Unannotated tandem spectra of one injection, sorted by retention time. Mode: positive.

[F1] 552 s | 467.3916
464.3626 2
465.3374 12
465.3760 8
467.3910 100

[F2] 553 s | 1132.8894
309.2928 100
310.2965 19
311.2998 3
353.3218 2
1132.8918 13

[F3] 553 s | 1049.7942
89.0633 4
133.0921 7
177.1199 3
283.2770 7
284.2808 2
305.2598 1
307.2767 2
309.2928 66
310.2958 33
311.3011 5
323.2746 4
324.2780 1
393.2300 2
575.5271 2
1045.6943 2
1045.7511 1
1045.8359 4
1046.2279 2
1046.6970 2
1046.7385 2
1046.8416 4
1047.7247 3
1047.8441 2
1049.7903 100

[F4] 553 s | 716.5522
81.0732 2
95.0891 4
97.1056 2
109.1061 3
121.1067 3
123.1221 3
135.1233 4
149.1399 2
184.0825 20
237.2329 3
239.2480 2
247.2532 2
263.2495 2
265.2640 5
280.2763 3
282.2911 3
311.2727 3
313.2891 2
339.3053 3
575.5282 100
576.5321 43
577.5403 21
578.5459 6

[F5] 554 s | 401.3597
81.0741 8
83.0910 5
95.0896 17
97.1038 7
105.0763 5
107.0552 5
107.0904 7
109.1070 7
123.1205 8
133.1043 6
135.1218 5
145.1067 8
147.1231 17
149.1029 9
149.1412 6
157.1079 15
159.1248 13
161.1054 5
161.1396 8
163.1188 6
173.1408 8
175.1207 31
184.0826 8
193.2052 5
197.1398 6
201.1335 7
215.1539 5
219.2246 5
303.2805 6
341.3014 5
365.3353 17
366.3387 9
383.3493 35
384.3524 20
399.3227 7
401.3579 100

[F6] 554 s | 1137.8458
133.0924 5
309.2932 94
310.2973 45
311.3000 7
353.3189 2
1133.8936 9
1134.8960 8
1135.9039 3
1137.8489 100

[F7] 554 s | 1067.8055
89.0638 2
111.0484 1
133.0912 5
155.0786 1
177.1207 3
221.1495 1
265.2665 1
283.2763 41
284.2806 17
285.2810 2
307.2758 2
309.2937 49
310.2966 19
311.3017 4
321.2603 1
323.2723 3
324.2785 1
353.3205 1
575.5222 1
1063.8517 6
1064.7023 1
1064.8456 5
1065.2216 1
1065.7329 2
1065.8538 2
1066.1970 1
1067.8020 100

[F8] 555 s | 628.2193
73.0498 7
91.0600 4
149.0531 5
167.0632 11
207.0412 3
223.0735 55
224.0750 13
225.0535 28
226.0552 5
267.0115 5
281.0645 9
282.0645 3
285.0216 37
286.0241 11
287.0172 6
297.0961 10
299.0746 51
300.0774 16
301.0717 7
303.0328 5
309.2928 7
341.0315 3
355.0851 100
356.0854 36
357.0820 19
358.0841 4
359.0435 26
360.0456 8
361.0416 5
371.1176 23
372.1170 8
373.1004 6
429.1076 11
430.1082 5
445.1398 3
626.4631 19

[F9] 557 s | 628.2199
73.0499 6
89.0622 5
91.0609 9
149.0522 8
167.0620 7
184.0793 4
223.0743 50
224.0717 13
225.0535 24
227.0540 4
267.0094 8
281.0629 7
285.0224 44
286.0222 9
287.0190 5
297.0956 11
299.0740 55
300.0758 14
301.0723 10
303.0338 4
309.2920 17
341.0312 6
355.0847 100
356.0849 35
357.0823 23
359.0448 24
360.0441 7
361.0428 7
371.1156 22
372.1155 7
373.1092 9
387.3391 9
429.1064 11
430.1039 6
625.4833 5
626.4644 45

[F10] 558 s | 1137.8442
89.0635 1
133.0921 2
184.0813 1
283.2743 1
309.2921 45
310.2956 19
311.3006 3
323.2728 1
335.3091 1
353.3202 2
575.5239 1
1133.8926 3
1134.3097 1
1134.8011 1
1134.8915 3
1135.3008 1
1137.8441 100

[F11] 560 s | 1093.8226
89.0638 2
133.0920 4
177.1219 2
283.2759 2
307.2784 1
309.2930 53
310.2973 23
311.3000 4
323.2722 3
353.3275 1
575.5284 1
1089.8646 5
1090.8668 5
1091.8788 1
1093.8202 100

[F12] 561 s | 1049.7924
89.0626 2
99.0478 1
133.0927 6
177.1205 3
243.1341 1
283.2762 7
284.2809 2
305.2635 1
307.2784 2
308.2818 1
309.2934 44
310.2973 19
311.3012 4
321.2564 1
322.2617 1
323.2716 3
324.2782 1
371.2411 1
393.2243 1
575.5313 1
1045.8373 4
1046.2501 2
1046.7517 2
1046.8414 3
1047.7174 1
1047.8397 1
1049.7917 100

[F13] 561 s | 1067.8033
89.0634 2
133.0930 6
177.1203 3
199.1389 2
283.2763 37
284.2816 12
285.2824 3
305.2634 1
307.2752 3
309.2935 56
310.2963 21
311.3034 3
321.2548 2
323.2737 4
353.3219 1
575.5267 2
1063.8535 4
1064.8593 3
1065.2112 1
1065.7705 2
1066.2317 1
1067.8026 100

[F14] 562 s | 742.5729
95.0901 2
125.0050 2
164.0163 3
184.0822 100
185.0860 5
265.2646 3
309.2946 3
601.5455 37
602.5481 17
603.5588 10
604.5629 3
739.5389 2
740.5894 3

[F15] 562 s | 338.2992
134.1030 25
135.1058 3
266.2026 4
267.2108 7
338.2993 100

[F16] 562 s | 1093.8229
89.0633 1
133.0923 4
177.1203 2
283.2764 2
307.2741 2
309.2931 55
310.2958 25
311.3014 5
323.2721 2
353.3213 1
575.5230 1
1089.7588 1
1089.8663 5
1090.7805 1
1090.8704 4
1091.8639 2
1093.8206 100

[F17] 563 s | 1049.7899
87.0471 1
89.0636 3
111.0500 1
133.0919 6
177.1200 3
283.2764 6
284.2790 1
307.2762 2
308.2815 1
309.2937 42
310.2965 19
311.3000 5
312.3091 1
321.2592 1
323.2688 2
353.3244 1
367.3737 1
419.2404 1
481.2767 1
563.5280 1
569.3422 1
575.5280 1
1045.8397 3
1046.2419 2
1046.7054 1
1046.7450 2
1046.8451 3
1047.6986 1
1047.8413 1
1049.7913 100

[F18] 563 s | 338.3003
134.1026 27
135.1082 5
266.2025 5
267.2094 4
268.2152 2
338.3000 100

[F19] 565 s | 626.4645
87.0492 3
89.0641 4
97.1070 3
111.1207 6
121.1043 7
135.1241 8
247.2520 4
265.2626 5
266.2751 4
283.2759 6
309.2940 100
310.2984 22
311.3049 7
349.1990 3
371.3421 7
437.2563 3
545.4276 5
623.0567 30
623.4681 9
624.0545 4
624.4433 12
624.9550 9
626.4679 90

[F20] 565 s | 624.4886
83.0907 3
89.0637 3
97.1058 2
111.1217 3
121.1081 3
133.0928 3
177.1239 3
265.2657 6
309.2932 83
310.2972 16
311.3051 4
456.0077 2
478.0157 5
540.0304 10
545.4257 4
558.0404 6
621.4060 3
621.4614 8
622.0570 100
622.4593 3

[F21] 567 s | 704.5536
184.0823 100
185.0855 6
309.2936 3
339.3418 2
563.5280 23
564.5327 11

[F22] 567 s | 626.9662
83.0883 6
87.0477 5
89.0606 4
95.0884 3
97.1066 5
109.1073 3
111.1198 3
123.1228 3
133.0903 6
135.1245 6
265.2666 4
283.1856 4
283.2798 7
309.2937 100
310.2961 31
311.3033 3
325.3238 5
393.2340 4
623.4834 3
624.0565 5
624.4509 8
624.9420 5
625.4097 3
625.4593 8
626.9664 74

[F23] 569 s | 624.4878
83.0880 3
87.0467 2
95.0897 2
109.1063 3
133.0929 3
135.1240 3
265.2625 7
283.2745 2
309.2925 71
310.2963 22
311.3021 4
476.0089 3
478.0056 4
540.0316 10
558.0392 4
621.4473 3
621.9282 2
622.0540 100
622.4480 2

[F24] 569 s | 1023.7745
87.0473 3
89.0637 5
111.0487 2
133.0917 13
155.0784 2
175.1037 2
177.1198 7
213.1592 1
225.1639 2
283.2758 29
284.2803 14
285.2785 2
287.1599 2
305.2622 2
307.2773 5
308.2748 2
309.2929 69
310.2957 21
311.3022 5
321.2545 2
323.2730 5
324.2814 1
331.1856 1
393.2261 3
481.2819 2
569.3379 2
575.5184 2
657.3942 2
1019.7339 2
1019.8185 4
1020.8231 4
1021.6586 2
1021.7221 2
1021.8129 1
1022.2069 2
1023.7732 100

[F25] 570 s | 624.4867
89.0625 2
95.0894 2
123.1223 2
133.0916 4
177.1197 3
309.2931 46
310.2969 16
413.9929 3
415.9898 3
476.0168 3
478.0108 5
540.0255 11
558.0499 4
621.4403 3
621.4797 3
621.9412 4
622.0546 100

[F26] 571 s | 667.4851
81.0341 5
83.0880 6
87.0477 99
88.0501 8
89.0640 20
95.0889 5
97.1057 11
99.0844 6
117.0955 13
133.0919 27
145.0920 7
175.1421 10
177.1188 9
184.0840 8
203.1375 18
204.1413 6
233.1848 7
239.1592 7
283.2776 21
284.2819 8
307.2815 5
309.2932 100
310.2969 10
311.3093 39
312.3138 11
327.2173 18
339.3363 7
341.2121 5
475.3069 10
523.5021 5
664.4622 7
665.4279 7
665.5140 6

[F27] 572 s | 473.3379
133.0925 5
147.1250 4
249.0794 14
305.1437 46
306.1481 13
307.1232 5
309.2908 5
311.3120 6
361.2085 100
362.2112 31
363.1873 7
363.2154 5
417.2746 22
471.3508 23
473.3381 9

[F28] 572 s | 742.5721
95.0891 3
109.1053 3
120.9723 4
125.0050 3
133.0924 3
135.1229 2
164.0162 9
184.0819 100
185.0852 8
263.2495 4
265.2658 5
306.2938 3
309.2933 6
337.2878 3
339.3050 4
556.5289 3
576.5324 3
577.5421 2
598.5189 3
599.5225 2
601.5444 73
602.5475 34
603.5573 22
604.5619 7
680.5295 3
739.5380 4
739.5922 2
740.5866 5

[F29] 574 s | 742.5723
95.0900 4
109.1058 2
120.9722 2
121.1063 2
133.0928 2
164.0151 9
184.0820 100
185.0857 5
263.2511 3
265.2649 6
306.2936 3
308.3103 2
309.2934 4
337.2886 3
339.3051 4
556.5298 3
576.5321 2
598.5137 2
599.5237 3
601.5455 70
602.5484 34
603.5563 19
604.5616 5
680.5266 3
739.5411 3
740.5511 4

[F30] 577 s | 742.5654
109.1059 2
133.0921 2
164.0151 6
184.0809 100
185.0848 5
263.2476 3
265.2635 5
308.3072 3
309.2924 5
337.2886 2
339.3032 5
577.5395 2
599.5183 2
601.5414 67
602.5443 34
603.5543 20
604.5604 7
739.5355 2
740.5861 3

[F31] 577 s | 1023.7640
87.0481 2
89.0637 3
131.0761 1
133.0916 6
155.0755 1
175.1049 1
177.1219 3
178.1234 1
221.1459 1
283.2756 15
284.2798 4
285.2827 1
307.2772 2
309.2914 33
310.2934 7
311.3056 3
321.2526 1
323.2712 2
331.1881 1
353.3195 1
419.2490 1
569.3342 1
613.3660 1
657.4014 1
657.4819 1
701.4153 1
1019.8033 2
1020.1951 1
1020.3173 1
1020.7094 2
1020.8171 2
1021.1954 1
1021.7056 3
1022.0012 1
1022.1870 2
1023.7668 100

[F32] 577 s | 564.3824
83.0876 7
89.0629 11
133.0902 10
135.1215 7
149.1360 7
207.0235 6
217.1133 7
247.2512 9
251.0524 10
253.0496 7
265.2637 15
282.2905 18
299.3152 6
309.2908 100
310.2980 20
327.3513 7
335.3071 9
336.3122 6
467.1602 10
511.1892 7
515.3317 6
555.2085 6
561.3423 17
561.4193 18
562.3533 7
562.4390 9
564.3893 11

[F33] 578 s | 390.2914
83.0878 5
95.0898 11
97.1039 11
109.1051 8
123.1208 5
135.1217 6
142.1636 9
147.1216 8
161.1375 5
163.1554 7
190.1444 6
193.1670 6
245.2345 12
252.2749 32
263.2460 13
280.2742 100
281.2766 19
288.2634 13
312.3020 14
316.2491 10
322.2874 28
323.2869 11
358.2631 12
359.2660 7
388.2146 6

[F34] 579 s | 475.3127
147.1219 3
249.0802 3
251.0553 77
252.0597 9
305.1395 7
307.1200 79
308.1245 24
309.1289 6
361.2076 9
363.1858 100
364.1895 22
417.2683 5
419.2473 6
420.2570 4
473.3082 3

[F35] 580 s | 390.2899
81.0724 4
93.0735 4
95.0884 6
103.0562 4
105.0735 13
109.1025 7
119.0850 5
121.1065 5
122.1002 4
123.1185 8
133.1068 9
137.1028 5
142.1620 10
147.1224 5
187.1565 4
190.1438 12
245.2363 10
252.2780 21
253.2812 5
263.2460 13
280.2729 100
281.2788 20
284.3030 4
288.2512 8
289.2619 5
316.2518 8
318.2433 5
322.2886 19
323.2877 8
330.2642 7
358.2630 6

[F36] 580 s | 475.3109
251.0263 8
251.0555 87
252.0587 16
305.1386 6
307.1201 100
308.1268 14
309.2920 7
363.1841 88
364.1841 16
472.3300 5
473.3245 18
473.3712 7

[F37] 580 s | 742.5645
95.0879 3
109.1048 3
135.1223 3
164.0131 4
184.0800 100
185.0833 5
263.2473 3
265.2624 7
306.2907 2
308.3052 3
309.2900 6
337.2873 2
339.3015 4
601.5380 67
602.5412 28
603.5520 22
604.5563 5
740.5771 3

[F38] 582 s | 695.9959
87.0469 47
88.0486 4
89.0623 8
117.0947 4
133.0925 11
145.0899 4
157.1278 4
175.1378 9
177.1197 6
184.0793 100
203.1331 8
261.1735 5
283.2737 6
309.2900 36
310.2931 7
311.3015 5
312.3107 4
339.3380 6
369.3694 5
514.4764 5
550.5042 5
551.5145 18
552.5211 11
638.4615 3
692.4919 8
692.9946 5
693.1324 4
693.4500 5
693.5126 12
693.6475 8
694.4522 6

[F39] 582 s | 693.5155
87.0473 19
89.0629 7
95.0892 9
109.1040 4
117.0919 3
121.1061 3
133.0908 14
135.1217 3
137.1382 3
149.1378 4
177.1150 4
184.0782 11
203.1350 6
237.2280 5
239.2453 6
265.2612 2
283.2736 4
309.2899 17
310.2922 4
311.2676 4
311.3044 4
313.2868 11
339.3361 3
514.4821 3
549.5047 100
550.4322 3
550.5069 41
551.5188 21
552.5165 6
690.4788 6
690.9839 6
691.4038 2
691.4914 11
691.5623 6
691.9951 4
693.5095 8

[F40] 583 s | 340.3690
71.0519 1
88.0787 13
270.3199 1
338.3539 2
340.3689 100

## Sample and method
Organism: Leptospira
Acquired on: maXis
Preparation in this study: Leptospira cultures in EMJH or MM extracted from different culture volumes; C18 reversed-phase UHPLC, Bruker maXis Impact, positive-mode LC-MS/MS.
Study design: Leptospira were grown in two media, EMJH and a minimal medium (MM), and extracted at different culture volumes to optimize extraction. Metabolite profiles are compared across media and volumes, with blank injections as controls.
This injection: extract: 10 mL culture volume extracted; method: C18 RP-UHPLC, maXis Impact, positive mode; medium: EMJH
